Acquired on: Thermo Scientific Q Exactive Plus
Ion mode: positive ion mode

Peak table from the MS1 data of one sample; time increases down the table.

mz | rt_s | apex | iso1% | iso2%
488.306 | 510 | 4.9e5 | 43 | -
340.209 | 510 | 4.8e5 | - | -
371.233 | 511 | 2.3e6 | 35 | -
457.264 | 511 | 2.2e6 | 43 | -
960.594 | 511 | 1.3e6 | 48 | 17
503.330 | 511 | 1.2e6 | 40 | -
724.432 | 511 | 1.2e6 | 33 | 7
362.720 | 511 | 9.9e5 | 39 | -
386.163 | 511 | 8.9e5 | - | -
541.337 | 511 | 7.1e5 | 58 | -
430.283 | 511 | 7.0e5 | 47 | -
203.118 | 511 | 5.8e5 | - | -
491.791 | 511 | 5.3e5 | 51 | -
421.769 | 511 | 4.8e5 | 27 | -
98.984 | 512 | 3.9e6 | - | -
218.212 | 513 | 3.4e6 | 11 | -
481.281 | 514 | 1.5e6 | 49 | -
470.272 | 514 | 1.0e6 | 53 | -
174.185 | 514 | 5.5e5 | - | -
228.136 | 515 | 1.2e6 | 8 | -
127.015 | 516 | 3.4e6 | 2 | -
205.060 | 516 | 7.7e5 | - | -
472.767 | 516 | 5.0e5 | 45 | -
382.269 | 517 | 4.1e6 | 41 | -
487.790 | 518 | 4.2e6 | 42 | -
479.277 | 518 | 2.0e6 | 46 | -
1004.620 | 518 | 1.4e6 | 48 | 19
525.343 | 518 | 1.0e6 | 59 | -
563.351 | 518 | 7.0e5 | 56 | -
694.421 | 518 | 5.5e5 | 42 | -
431.191 | 519 | 1.8e6 | 21 | 4
476.249 | 519 | 9.4e5 | 18 | -
452.296 | 519 | 8.4e5 | 39 | -
468.307 | 519 | 6.7e5 | 26 | -
453.173 | 519 | 5.9e5 | 24 | -
513.804 | 519 | 5.6e5 | 47 | -
443.783 | 519 | 5.2e5 | 43 | -
237.075 | 519 | 4.7e5 | - | -
362.222 | 520 | 5.5e5 | - | -
393.246 | 520 | 2.9e6 | 40 | -
